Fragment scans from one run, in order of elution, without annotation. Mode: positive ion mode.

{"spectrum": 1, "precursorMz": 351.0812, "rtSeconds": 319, "mz_values": [43.0555, 86.1043, 94.9359, 109.0613, 112.0209, 116.0246, 124.0314, 146.0219, 151.0591, 176.0896, 186.0223, 195.0206, 208.0996, 213.0778, 243.0594, 247.0988, 251.0245, 278.0872, 321.3400, 47.9764, 48.8968, 64.0022], "intensity_values": [100, 100, 100, 100, 100, 100, 100, 100, 100, 100, 100, 100, 100, 100, 100, 100, 100, 100, 100, 86, 86, 86]}

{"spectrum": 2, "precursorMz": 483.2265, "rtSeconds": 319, "mz_values": [126.0555, 176.8775, 246.0947, 263.1148, 54.0485, 58.0535, 62.9809, 68.9164, 70.0669, 84.0472, 87.0511, 107.9794, 116.0776, 148.0241, 168.0306, 187.0242, 209.0658, 234.1312, 262.1264, 280.1299, 339.1107, 370.0634], "intensity_values": [100, 67, 67, 67, 33, 33, 33, 33, 33, 33, 33, 33, 33, 33, 33, 33, 33, 33, 33, 33, 33, 33]}

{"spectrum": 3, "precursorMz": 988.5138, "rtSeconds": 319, "mz_values": [988.5123, 102.0593, 205.0335, 246.0880, 284.0504, 292.1127, 343.6678, 367.7852, 392.8680, 402.8613, 505.2276, 514.1240, 527.4947, 538.3762, 594.6006, 597.1770, 741.0350, 775.0210, 792.6874, 813.6649, 854.4727, 876.7172], "intensity_values": [100, 2, 2, 2, 2, 2, 2, 2, 2, 2, 2, 2, 2, 2, 2, 2, 2, 2, 2, 2, 2, 2]}

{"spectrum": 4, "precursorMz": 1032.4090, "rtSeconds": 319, "mz_values": [1032.4016, 988.5123, 525.3858, 428.0550, 330.0698, 105.9591, 136.0609, 166.9702, 195.9795, 274.2081, 289.1418, 337.3144, 360.0853, 370.7964, 518.0989, 532.0135, 583.7427, 600.5026, 623.3667, 625.3613, 663.8572, 669.7435], "intensity_values": [100, 92, 27, 15, 10, 5, 5, 5, 5, 5, 5, 5, 5, 5, 5, 5, 5, 5, 5, 5, 5, 5]}

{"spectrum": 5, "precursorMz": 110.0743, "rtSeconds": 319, "mz_values": [42.0379, 47.0600, 55.0366, 48.0173, 49.0522, 52.9404, 56.0115, 57.0322, 58.9391, 61.0509, 64.9716, 66.0340, 66.9887, 80.0503, 81.0454, 81.9818, 82.9953, 85.0240, 90.1170, 90.9568, 91.9514, 92.9445], "intensity_values": [100, 100, 100, 86, 86, 86, 86, 86, 86, 86, 86, 86, 86, 86, 86, 86, 86, 86, 86, 86, 86, 86]}

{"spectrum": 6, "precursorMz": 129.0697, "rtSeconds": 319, "mz_values": [83.0606, 42.0361, 59.0622, 70.0645, 41.0407, 44.0525, 55.0564, 88.0425, 100.0419, 111.0932, 44.9459, 56.0515, 66.0294, 68.0511, 81.0467, 82.0582, 84.0691, 86.8964, 129.0665, 47.9871, 53.0653, 53.9586], "intensity_values": [100, 15, 9, 9, 6, 6, 6, 6, 6, 6, 3, 3, 3, 3, 3, 3, 3, 3, 3, 3, 3, 3]}

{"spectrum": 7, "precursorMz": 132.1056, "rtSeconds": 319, "mz_values": [41.0398, 73.0855, 44.0525, 72.0834, 69.0729, 86.0978, 62.9308, 43.0564, 56.0568, 60.0448, 45.0345, 57.0608, 58.0663, 83.0619, 43.9108, 52.8934, 53.9927, 55.0574, 59.0514, 61.0498, 68.0558, 77.0326], "intensity_values": [100, 98, 80, 75, 72, 46, 33, 26, 20, 20, 13, 13, 13, 13, 7, 7, 7, 7, 7, 7, 7, 7]}

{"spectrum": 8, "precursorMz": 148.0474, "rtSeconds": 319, "mz_values": [74.0075, 84.0833, 67.0566, 46.9973, 88.0228, 102.0068, 41.0398, 69.0588, 42.0361, 44.9808, 85.0655, 120.0154, 60.0796, 43.0204, 56.0525, 57.0714, 65.0408, 82.0684, 148.0480], "intensity_values": [100, 32, 21, 19, 15, 8, 6, 6, 4, 4, 4, 4, 3, 2, 2, 2, 2, 2, 2]}

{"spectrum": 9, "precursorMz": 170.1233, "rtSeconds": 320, "mz_values": [170.1230, 128.0721, 84.0807, 83.0747, 124.0893, 82.0684, 100.0771, 55.0543, 97.0883, 58.0642, 135.0661], "intensity_values": [100, 7, 4, 2, 2, 1, 1, 1, 1, 1, 1]}

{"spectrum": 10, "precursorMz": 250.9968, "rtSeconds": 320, "mz_values": [170.1230, 223.9777, 196.9743, 128.0737, 59.0492, 72.0858, 97.0869, 216.1124, 69.0565, 73.9773, 83.0798, 84.0871, 93.0584, 124.0846, 129.1144, 135.0661, 136.0659, 144.1024, 148.9986, 176.8831, 185.7962, 188.1175], "intensity_values": [100, 72, 26, 10, 5, 5, 5, 5, 3, 3, 3, 3, 3, 3, 3, 3, 3, 3, 3, 3, 3, 3]}

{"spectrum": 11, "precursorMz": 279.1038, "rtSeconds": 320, "mz_values": [149.0278, 57.0714, 279.1005, 201.0544], "intensity_values": [100, 20, 16, 15]}

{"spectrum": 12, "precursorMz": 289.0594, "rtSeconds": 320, "mz_values": [186.0261, 149.0244, 140.0237, 158.0332, 243.0529, 112.0283, 201.0544, 76.0428, 85.0331, 116.0246, 136.0806, 168.0179, 197.0492, 214.0204, 279.1123, 44.0488, 57.0672, 72.0846, 84.0433, 86.1004, 98.0865, 101.0552], "intensity_values": [100, 76, 33, 33, 33, 27, 20, 13, 13, 13, 13, 13, 13, 13, 13, 7, 7, 7, 7, 7, 7, 7]}

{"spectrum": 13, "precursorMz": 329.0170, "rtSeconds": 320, "mz_values": [98.9863, 70.0669, 40.9516, 41.9041, 57.0269, 86.0991, 89.0728, 116.0200, 123.0457, 140.0220, 145.0030, 159.8332, 169.1382, 174.9929, 180.0504, 180.9718, 186.0300, 189.0148, 193.1879, 200.9827, 207.7896, 215.0497], "intensity_values": [100, 21, 10, 10, 10, 10, 10, 10, 10, 10, 10, 10, 10, 10, 10, 10, 10, 10, 10, 10, 10, 10]}

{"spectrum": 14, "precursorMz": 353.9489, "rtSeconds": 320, "mz_values": [285.9105, 340.9273, 341.9271, 312.9160, 313.9137, 104.0767, 182.0776, 251.0000, 62.9363, 64.0326, 94.9825, 98.9877, 136.0462, 148.0754, 192.0118, 207.0791, 223.9798, 231.1496, 243.9301, 245.0464, 249.1044, 263.1103], "intensity_values": [100, 63, 33, 26, 20, 13, 13, 13, 7, 7, 7, 7, 7, 7, 7, 7, 7, 7, 7, 7, 7, 7]}

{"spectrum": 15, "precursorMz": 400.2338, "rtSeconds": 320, "mz_values": [212.1065, 70.0669, 169.1382, 127.0927, 283.1866, 147.0801, 155.0895, 104.0552, 157.1035, 204.1068, 266.1532, 341.9089, 355.2904, 125.0744, 129.1080, 133.0694, 136.0626, 150.0676, 151.0643, 166.0381, 167.0592, 172.1158], "intensity_values": [100, 73, 57, 46, 46, 34, 34, 23, 23, 23, 23, 23, 23, 11, 11, 11, 11, 11, 11, 11, 11, 11]}

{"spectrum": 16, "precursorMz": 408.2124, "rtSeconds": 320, "mz_values": [126.0555, 186.0836, 138.0616, 60.0459, 144.0703, 205.1281, 72.0810, 84.0472, 108.0510, 127.0452, 204.0988, 208.1118, 229.1284, 253.1286, 43.0075, 96.0428, 98.0628, 104.0008, 118.0970, 141.0717, 159.1091, 162.9343], "intensity_values": [100, 90, 72, 54, 54, 54, 36, 36, 36, 36, 36, 36, 36, 36, 18, 18, 18, 18, 18, 18, 18, 18]}

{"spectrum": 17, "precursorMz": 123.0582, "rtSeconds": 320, "mz_values": [80.0527, 42.0352, 78.0374, 123.0597, 41.0281, 53.0407, 96.0455, 77.0399, 43.0057, 52.0191, 63.9291, 82.0518, 106.0111, 46.9472, 51.0254, 53.9504, 59.9109, 61.9413, 62.9140, 64.9660, 67.0462, 69.0448], "intensity_values": [100, 60, 31, 25, 18, 11, 11, 7, 4, 4, 4, 4, 4, 3, 3, 3, 3, 3, 3, 3, 3, 3]}

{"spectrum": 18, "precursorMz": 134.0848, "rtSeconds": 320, "mz_values": [58.0663, 70.0692, 43.0545, 41.0371, 64.9297, 44.0506, 46.0674, 74.0220, 80.0502, 88.0794, 42.0388, 56.0483, 71.0514, 78.0336, 84.8945, 107.9823, 46.9761, 47.9385, 52.0018, 55.0418, 58.9985, 59.9229], "intensity_values": [100, 42, 34, 25, 25, 17, 17, 17, 17, 17, 8, 8, 8, 8, 8, 8, 7, 7, 7, 7, 7, 7]}

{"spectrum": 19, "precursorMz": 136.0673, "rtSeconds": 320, "mz_values": [119.0381, 92.0241, 94.0438, 67.0313, 91.0587, 109.0496, 65.0170, 107.0526], "intensity_values": [100, 15, 13, 11, 8, 8, 5, 3]}

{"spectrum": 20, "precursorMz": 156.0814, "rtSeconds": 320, "mz_values": [110.0734, 83.0618, 93.0461, 82.0531, 56.9664, 95.0606, 119.0381, 54.0361, 56.0515, 58.0684, 68.0488, 72.0810, 81.0454, 85.0784, 136.0642, 138.0616, 41.0380, 42.0361, 70.0668, 78.0324, 88.9813, 91.0614], "intensity_values": [100, 81, 47, 20, 12, 12, 12, 8, 8, 8, 8, 8, 8, 8, 8, 8, 4, 4, 4, 4, 4, 4]}

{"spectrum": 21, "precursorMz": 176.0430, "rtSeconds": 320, "mz_values": [68.0488, 99.0450, 112.0759, 43.0186, 61.0124, 70.0680, 71.0502, 72.0822, 80.0490, 84.0819, 88.0214, 93.0475, 96.0455, 102.0437, 114.0394, 117.0592, 130.0390, 41.0326, 55.0585, 56.0525, 58.9963, 60.0862], "intensity_values": [100, 100, 100, 67, 67, 67, 67, 67, 67, 67, 67, 67, 67, 67, 67, 67, 67, 33, 33, 33, 33, 33]}

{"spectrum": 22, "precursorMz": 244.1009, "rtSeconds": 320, "mz_values": [110.0749, 101.0085, 114.0919, 198.0902, 82.0556, 83.0618, 84.0471, 95.0578, 61.0146, 73.0495, 85.0007, 85.1057, 86.0743, 94.9332, 105.9894, 111.0058, 112.0804, 113.0376, 116.0745, 118.0848, 119.0289, 123.9969], "intensity_values": [100, 38, 38, 38, 26, 26, 26, 26, 13, 13, 13, 13, 13, 13, 13, 13, 13, 13, 13, 13, 13, 13]}

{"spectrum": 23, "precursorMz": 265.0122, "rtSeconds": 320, "mz_values": [223.9860, 122.0764, 81.0467, 196.9742, 144.0534, 114.0935, 146.8245, 65.0407, 84.0845, 100.0054, 104.0337, 110.0734, 116.0503, 133.0224, 145.0723, 145.9997, 162.0099, 163.1227, 222.8622, 239.9907, 248.1514, 251.9939], "intensity_values": [100, 73, 38, 38, 23, 15, 15, 8, 8, 8, 8, 8, 8, 8, 8, 8, 8, 8, 8, 8, 8, 8]}

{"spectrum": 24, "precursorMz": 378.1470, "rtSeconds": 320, "mz_values": [146.0677, 76.0220, 174.0645, 231.0897, 84.0433, 130.0535, 162.0296, 70.0692, 116.0245, 142.0347, 179.0598, 185.0957, 215.0558, 233.0658, 58.9974, 60.0840, 71.0549, 72.0834, 74.0631, 86.0926, 88.0280, 102.0579], "intensity_values": [100, 66, 46, 37, 28, 28, 28, 18, 18, 18, 18, 18, 18, 18, 9, 9, 9, 9, 9, 9, 9, 9]}

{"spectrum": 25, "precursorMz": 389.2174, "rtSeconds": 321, "mz_values": [169.1418, 70.0668, 197.1320, 72.0834, 187.1164, 193.0902, 130.0599, 174.0627, 389.2133, 71.0502, 86.1004, 97.9278, 99.8803, 100.0742, 101.0608, 111.0502, 129.0617, 135.0840, 146.0524, 152.1440, 175.0802, 178.9413], "intensity_values": [100, 81, 18, 14, 14, 14, 9, 9, 9, 5, 5, 5, 5, 5, 5, 5, 5, 5, 5, 5, 5, 5]}

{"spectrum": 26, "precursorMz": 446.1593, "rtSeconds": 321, "mz_values": [129.0617, 197.1340, 72.0810, 98.9876, 116.0745, 118.0924, 121.0661, 137.0495, 149.0209, 169.1491, 176.8737, 235.1365, 251.7174, 261.0466, 298.9667, 354.7236, 405.7520, 409.0908, 416.3340, 416.4975, 251.3117, 256.1718], "intensity_values": [100, 100, 50, 50, 50, 50, 50, 50, 50, 50, 50, 50, 50, 50, 50, 50, 50, 50, 50, 50, 43, 43]}

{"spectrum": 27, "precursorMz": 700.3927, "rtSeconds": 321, "mz_values": [700.3972, 475.2712, 682.3901, 266.1944, 294.1940, 474.2944, 683.3890, 104.8639, 137.8354, 138.0005, 159.0417, 189.0998, 191.1208, 268.7111, 277.0896, 296.8733, 323.7983, 332.9740, 362.7837, 366.9985, 416.1018, 446.1444], "intensity_values": [100, 90, 63, 23, 23, 23, 23, 11, 11, 11, 11, 11, 11, 11, 11, 11, 11, 11, 11, 11, 11, 11]}

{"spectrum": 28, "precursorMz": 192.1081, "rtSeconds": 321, "mz_values": [192.1090, 147.1157, 64.9705, 73.0110, 110.0616, 122.0670, 128.0132, 146.1049, 174.1034, 50.0593, 56.9388, 101.9357, 131.0715, 148.1180, 149.1237, 43.9126, 44.0515, 45.0345, 46.0045, 129.0632, 130.0309, 131.8498], "intensity_values": [100, 44, 15, 15, 15, 15, 15, 15, 15, 7, 7, 7, 7, 7, 7, 6, 6, 6, 6, 6, 6, 6]}

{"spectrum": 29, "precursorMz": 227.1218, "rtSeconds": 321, "mz_values": [84.0819, 98.0711, 130.0582, 192.1071, 168.0815, 40.9615, 81.0479, 85.0343, 96.0882, 102.0564, 112.0580, 57.0448, 68.0546, 82.0683, 91.0828, 93.0705, 95.0660, 97.0771, 101.0198, 107.0424, 108.9615, 110.0660], "intensity_values": [100, 38, 22, 22, 16, 11, 11, 11, 11, 11, 11, 5, 5, 5, 5, 5, 5, 5, 5, 5, 5, 5]}

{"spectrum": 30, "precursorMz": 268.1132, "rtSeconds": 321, "mz_values": [223.9859, 136.0641, 122.0701, 196.9702, 130.0534, 250.9931, 52.0363, 59.0578, 70.0692, 71.0123, 73.0254, 81.0416, 95.0660, 110.0512, 123.0768, 125.1010, 129.0856, 133.0515, 133.8486, 136.8340, 148.0035, 152.0452], "intensity_values": [100, 86, 25, 25, 19, 13, 6, 6, 6, 6, 6, 6, 6, 6, 6, 6, 6, 6, 6, 6, 6, 6]}

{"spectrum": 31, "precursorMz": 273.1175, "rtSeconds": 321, "mz_values": [123.0597, 141.0716, 98.1003, 52.9353, 81.0453, 82.0670, 84.0484, 84.8828, 110.0763, 114.0619, 120.8682, 140.1151, 150.0020, 162.0689, 180.0747, 199.0684, 213.9997, 220.9799, 222.2541, 236.1892, 242.8905, 250.7371], "intensity_values": [100, 73, 24, 12, 12, 12, 12, 12, 12, 12, 12, 12, 12, 12, 12, 12, 12, 12, 12, 12, 12, 12]}

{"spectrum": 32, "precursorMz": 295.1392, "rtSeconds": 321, "mz_values": [120.0830, 103.0583, 122.0763, 148.0650, 44.0664, 45.0430, 48.9597, 52.0353, 57.0374, 72.0797, 81.0352, 84.0536, 90.9286, 98.0669, 108.8441, 116.0729, 121.8808, 130.0486, 133.9169, 146.0693, 147.9317, 156.0500], "intensity_values": [100, 8, 8, 8, 4, 4, 4, 4, 4, 4, 4, 4, 4, 4, 4, 4, 4, 4, 4, 4, 4, 4]}

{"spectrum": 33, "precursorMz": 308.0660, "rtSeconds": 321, "mz_values": [76.0256, 120.0845, 140.0236, 151.0538, 160.9045, 186.0240, 187.0260, 221.0802, 244.0506, 51.9197, 57.0714, 93.0597, 94.9359, 112.0297, 113.0241, 116.0139, 123.0597, 141.0232, 142.0246, 149.9641, 152.0833, 162.0206], "intensity_values": [100, 100, 67, 67, 67, 67, 67, 67, 67, 33, 33, 33, 33, 33, 33, 33, 33, 33, 33, 33, 33, 33]}

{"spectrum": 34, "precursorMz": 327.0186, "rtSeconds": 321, "mz_values": [98.9862, 156.9660, 170.0275, 230.1697, 40.9633, 60.0480, 71.0715, 77.0806, 93.0800, 126.0317, 140.1450, 151.0504, 153.0658, 155.1121, 164.0465, 188.0306, 196.1722, 197.1339, 215.0371, 239.7598, 292.0981, 188.8119], "intensity_values": [100, 8, 8, 8, 4, 4, 4, 4, 4, 4, 4, 4, 4, 4, 4, 4, 4, 4, 4, 4, 4, 3]}

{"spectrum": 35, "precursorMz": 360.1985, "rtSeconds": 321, "mz_values": [86.0977, 110.0276, 183.1181, 72.0833, 98.9848, 250.9842, 92.0187, 102.0606, 109.8921, 116.0578, 132.1065, 134.0698, 144.8624, 147.0868, 153.8876, 156.9677, 184.9751, 191.0528, 197.1004, 201.1220, 202.0878, 213.0181], "intensity_values": [100, 100, 75, 50, 50, 50, 25, 25, 25, 25, 25, 25, 25, 25, 25, 25, 25, 25, 25, 25, 25, 25]}

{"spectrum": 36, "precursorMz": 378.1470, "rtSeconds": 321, "mz_values": [146.0710, 70.0645, 76.0231, 179.0559, 231.0896, 71.0490, 130.0550, 162.0170, 174.0681, 84.0458, 86.0964, 135.0823, 145.0740, 217.1423, 233.0635, 40.9615, 85.0849, 88.0187, 103.9520, 107.0540, 116.0169, 120.0815], "intensity_values": [100, 58, 45, 36, 29, 22, 22, 22, 22, 14, 14, 14, 14, 14, 14, 7, 7, 7, 7, 7, 7, 7]}

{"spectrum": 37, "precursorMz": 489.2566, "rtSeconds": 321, "mz_values": [183.1523, 211.1536, 279.1144, 489.2545, 104.0537, 231.1045, 245.1474, 342.1919, 459.0992, 70.0715, 148.0702, 174.0663, 186.0298, 187.0952, 202.0578, 208.9477, 257.1015, 272.8063, 283.1272, 324.1143, 342.7589, 347.1335], "intensity_values": [100, 89, 36, 36, 24, 24, 24, 24, 24, 12, 12, 12, 12, 12, 12, 12, 12, 12, 12, 12, 12, 12]}

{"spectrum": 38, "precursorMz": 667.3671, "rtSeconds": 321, "mz_values": [667.3627, 211.1536, 168.1671, 184.0836, 185.9455, 222.7719, 222.9712, 279.1191, 376.7873, 390.9201, 413.1912, 431.4750, 471.1347, 520.1959, 523.2454, 536.1833, 551.4586, 590.9389, 616.1380, 628.4116, 649.3585, 662.4307], "intensity_values": [100, 9, 5, 5, 5, 5, 5, 5, 5, 5, 5, 5, 5, 5, 5, 5, 5, 5, 5, 5, 5, 5]}

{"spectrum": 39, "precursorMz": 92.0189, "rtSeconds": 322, "mz_values": [44.0524, 45.0552, 63.9875, 65.0384, 41.9878, 46.9385, 47.0609, 50.9451, 51.0676, 51.9977, 57.9646, 59.8956, 61.9391, 62.9920, 72.0308, 72.9258, 74.9949, 75.0996, 75.9178, 78.0733, 78.8738, 78.9962], "intensity_values": [100, 33, 33, 33, 29, 29, 29, 29, 29, 29, 29, 29, 29, 29, 29, 29, 29, 29, 29, 29, 29, 29]}

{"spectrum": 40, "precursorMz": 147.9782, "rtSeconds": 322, "mz_values": [74.0075, 46.9954, 84.0806, 88.0240, 102.0024, 67.0565, 44.0506, 44.9798, 55.9841, 59.0740, 64.9705, 120.0168, 42.0379, 58.0641, 69.0599, 85.0706, 41.0407, 57.0693, 60.0807, 87.0130, 92.0524, 133.0223], "intensity_values": [100, 22, 17, 16, 15, 9, 7, 5, 5, 4, 4, 4, 3, 3, 3, 3, 2, 2, 2, 2, 2, 2]}

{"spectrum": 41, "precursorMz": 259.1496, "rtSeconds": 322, "mz_values": [70.0668, 116.0744, 175.1210, 60.0578, 158.0931, 130.0998, 74.0051, 112.0907, 149.9727, 71.0679, 84.0832, 85.0304, 88.0781, 92.8577, 115.0893, 157.1104, 200.1008, 201.1100, 43.0241, 44.9798, 55.9778, 57.9753], "intensity_values": [100, 100, 71, 67, 40, 26, 20, 20, 20, 13, 13, 13, 13, 13, 13, 13, 13, 13, 7, 7, 7, 7]}

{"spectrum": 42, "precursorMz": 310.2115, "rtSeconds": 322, "mz_values": [70.0668, 213.1350, 180.0747, 310.2118, 116.0729, 171.0718, 236.1351, 98.0613, 101.0621, 122.0779, 127.0783, 152.0746, 175.1247, 188.0787, 189.0919, 195.1165, 208.1460, 69.0366, 98.9736, 102.0592, 110.0306, 112.0907], "intensity_values": [100, 100, 80, 80, 60, 60, 60, 40, 40, 40, 40, 40, 40, 40, 40, 40, 40, 20, 20, 20, 20, 20]}

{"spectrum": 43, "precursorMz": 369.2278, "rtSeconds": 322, "mz_values": [155.0858, 70.0644, 72.0809, 116.0729, 254.1691, 120.9779, 127.0894, 213.1329, 222.0445, 226.1639, 352.2054, 57.0576, 60.9608, 75.9925, 112.0877, 136.0805, 144.8844, 147.9881, 149.0173, 157.1156, 171.0699, 175.1471], "intensity_values": [100, 26, 11, 11, 11, 7, 7, 7, 7, 7, 7, 4, 4, 4, 4, 4, 4, 4, 4, 4, 4, 4]}

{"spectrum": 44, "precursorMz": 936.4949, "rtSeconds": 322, "mz_values": [936.4831, 155.0876, 185.9454, 420.9460, 552.0164, 726.6095, 72.0666, 152.8815, 191.8928, 194.0951, 244.8811, 281.7643, 371.0180, 377.9011, 395.4512, 402.4012, 408.8347, 456.3419, 466.0177, 479.8900, 493.1041, 495.8980], "intensity_values": [100, 3, 3, 3, 3, 3, 2, 2, 2, 2, 2, 2, 2, 2, 2, 2, 2, 2, 2, 2, 2, 2]}

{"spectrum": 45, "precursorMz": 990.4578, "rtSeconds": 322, "mz_values": [990.4519, 936.5046, 688.9990, 51.0706, 95.8775, 114.8783, 119.0288, 174.0347, 232.8425, 241.8753, 305.9272, 364.3860, 370.0928, 404.2075, 404.9538, 464.2355, 499.0012, 507.2064, 534.7718, 546.2301, 582.7781, 595.0661], "intensity_values": [100, 23, 4, 2, 2, 2, 2, 2, 2, 2, 2, 2, 2, 2, 2, 2, 2, 2, 2, 2, 2, 2]}

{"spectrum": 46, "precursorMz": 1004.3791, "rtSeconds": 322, "mz_values": [990.4475, 497.3606, 428.0516, 160.0908, 359.2906, 395.2947, 595.3336, 895.3021, 54.0164, 96.1130, 199.8663, 212.9401, 255.2188, 283.1342, 332.4124, 332.9301, 368.7935, 412.0092, 422.1434, 427.4005, 451.4824, 453.8385], "intensity_values": [100, 81, 65, 32, 32, 32, 32, 32, 16, 16, 16, 16, 16, 16, 16, 16, 16, 16, 16, 16, 16, 16]}

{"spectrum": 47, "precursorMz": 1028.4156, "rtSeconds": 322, "mz_values": [1028.4080, 1004.3885, 900.2878, 998.3892, 42.0652, 56.9547, 135.1100, 212.1452, 254.9517, 269.7832, 278.2767, 307.1378, 345.0966, 380.2871, 397.2306, 432.0472, 450.8286, 461.8283, 497.3575, 538.0984, 541.3830, 555.3961], "intensity_values": [100, 7, 2, 2, 1, 1, 1, 1, 1, 1, 1, 1, 1, 1, 1, 1, 1, 1, 1, 1, 1, 1]}

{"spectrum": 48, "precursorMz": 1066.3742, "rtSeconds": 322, "mz_values": [1066.3662, 1028.4260, 511.4438, 132.1662, 192.0875, 193.7898, 260.2093, 261.3099, 263.7190, 275.1674, 288.7307, 322.8126, 329.3600, 332.1536, 439.1425, 447.9626, 476.3438, 484.7759, 500.9904, 517.4940, 539.5533, 549.3945], "intensity_values": [100, 37, 5, 2, 2, 2, 2, 2, 2, 2, 2, 2, 2, 2, 2, 2, 2, 2, 2, 2, 2, 2]}

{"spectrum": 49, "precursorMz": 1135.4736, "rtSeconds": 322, "mz_values": [1135.4735, 1066.3755, 821.0126, 844.4120, 996.3476, 1066.6141, 174.9332, 177.8206, 213.9010, 221.9608, 261.2554, 295.2143, 295.8594, 295.9996, 296.8392, 332.4021, 349.1184, 525.1050, 543.8416, 549.2034, 578.0144, 598.2415], "intensity_values": [100, 6, 1, 1, 1, 1, 1, 1, 1, 1, 1, 1, 1, 1, 1, 1, 1, 1, 1, 1, 1, 1]}

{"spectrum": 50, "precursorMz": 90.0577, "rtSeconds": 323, "mz_values": [44.0515], "intensity_values": [100]}

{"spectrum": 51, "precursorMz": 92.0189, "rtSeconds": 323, "mz_values": [44.0506, 45.0552, 42.0343, 46.0579, 63.9864], "intensity_values": [100, 5, 3, 3, 3]}

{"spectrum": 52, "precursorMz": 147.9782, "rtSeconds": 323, "mz_values": [74.0075, 68.0511, 86.0612, 44.0506, 88.0240, 46.9963, 58.0663, 84.0819, 102.0039, 55.9820, 120.0122, 67.0554, 43.0186, 44.9798, 69.0588, 41.0398, 42.0334, 56.9642, 59.0762, 61.0102, 65.0396, 85.0719], "intensity_values": [100, 93, 70, 33, 18, 16, 13, 10, 10, 6, 6, 6, 3, 3, 3, 2, 2, 2, 2, 2, 2, 2]}

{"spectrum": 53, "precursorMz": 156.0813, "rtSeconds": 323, "mz_values": [110.0719, 83.0618, 93.0461, 82.0556, 56.0504, 95.0605, 81.0479, 68.0511, 74.0075, 66.0351, 111.0916], "intensity_values": [100, 55, 46, 21, 12, 11, 11, 5, 5, 3, 3]}

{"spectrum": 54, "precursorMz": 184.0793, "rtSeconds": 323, "mz_values": [86.1004, 125.0005, 98.9862, 83.0016, 45.0345, 56.0494, 60.0840, 71.0739, 95.0646, 111.0057, 58.0673, 66.0328, 84.0858, 93.0434, 101.0099, 104.1111, 129.0744, 149.0380, 166.0688, 69.0448, 80.9771, 84.9929], "intensity_values": [100, 75, 37, 15, 11, 11, 11, 11, 11, 11, 7, 7, 7, 7, 7, 7, 7, 7, 7, 4, 4, 4]}

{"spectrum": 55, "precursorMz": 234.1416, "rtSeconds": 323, "mz_values": [85.0331, 103.0484, 111.0427, 155.0772, 173.0850, 57.0353, 83.0490, 84.0458, 87.0340, 89.0608, 123.0597, 150.1312, 151.8685, 217.1133, 42.0361, 55.0605, 56.0494, 60.0829, 67.0324, 70.0668, 72.0845, 73.0266], "intensity_values": [100, 15, 15, 15, 15, 10, 10, 10, 10, 10, 10, 10, 10, 10, 5, 5, 5, 5, 5, 5, 5, 5]}

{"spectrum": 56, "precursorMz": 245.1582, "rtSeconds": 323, "mz_values": [70.0645, 245.1606, 100.0770, 114.0604, 58.0673, 140.0752, 60.0851, 142.0381, 158.0878, 86.0639, 40.9849, 44.0478, 59.0730, 72.0869, 73.0302, 80.0452, 99.0310, 101.0622, 102.9714, 111.0427, 116.0729, 124.0736], "intensity_values": [100, 90, 46, 31, 28, 22, 17, 17, 17, 11, 6, 6, 6, 6, 6, 6, 6, 6, 6, 6, 6, 6]}

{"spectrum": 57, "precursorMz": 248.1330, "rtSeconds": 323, "mz_values": [74.0631, 130.0518, 84.0484, 98.9764, 56.0515, 85.0318, 128.0021, 147.0834, 170.0514, 102.0564, 184.1027, 245.1716, 44.0497, 70.0704, 77.0782, 85.9909, 87.0445, 101.0763, 106.1269, 119.0826, 121.1063, 129.0584], "intensity_values": [100, 85, 59, 50, 27, 27, 27, 27, 27, 18, 18, 18, 9, 9, 9, 9, 9, 9, 9, 9, 9, 9]}

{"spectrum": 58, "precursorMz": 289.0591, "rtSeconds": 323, "mz_values": [186.0260, 112.0253, 128.0085, 158.0278, 98.9806, 140.0236, 243.0440, 69.0681, 76.0403, 86.0274, 87.0458, 88.0689, 99.0841, 105.1202, 108.0027, 126.0791, 130.0278, 131.9031, 132.0145, 147.0749, 168.0177, 169.0394], "intensity_values": [100, 89, 71, 53, 36, 36, 36, 18, 18, 18, 18, 18, 18, 18, 18, 18, 18, 18, 18, 18, 18, 18]}

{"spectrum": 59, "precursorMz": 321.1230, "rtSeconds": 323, "mz_values": [104.0552, 98.0683, 130.0550, 135.9347, 61.0080, 75.0436, 84.0484, 98.9750, 102.0507, 132.0694, 140.0103, 146.0642, 148.0582, 163.9494, 174.0663, 186.8761, 188.0325, 215.1279, 243.0330, 279.0746, 281.9698, 203.9281], "intensity_values": [100, 40, 40, 40, 20, 20, 20, 20, 20, 20, 20, 20, 20, 20, 20, 20, 20, 20, 20, 20, 20, 17]}

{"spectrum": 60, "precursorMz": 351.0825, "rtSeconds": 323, "mz_values": [351.0855, 203.9381, 58.9003, 84.0587, 148.0651, 151.0659, 169.0851, 179.1669, 201.9520, 220.0138, 249.1264, 277.0006, 229.0241, 230.8653, 230.9913, 233.7958, 234.2408, 234.7831, 236.0381, 236.7901, 239.1445, 239.7730], "intensity_values": [100, 50, 25, 25, 25, 25, 25, 25, 25, 25, 25, 25, 21, 21, 21, 21, 21, 21, 21, 21, 21, 21]}

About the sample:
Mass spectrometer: ABI Sciex 6600 TripleTOF
Run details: run type: pooled QC; sample source: MCF-7 cell; chromatography: Reversed phase; ACQUITY UPLC BEH Amide (100 x 2.1mm,1.7um); treatment: quality control
Data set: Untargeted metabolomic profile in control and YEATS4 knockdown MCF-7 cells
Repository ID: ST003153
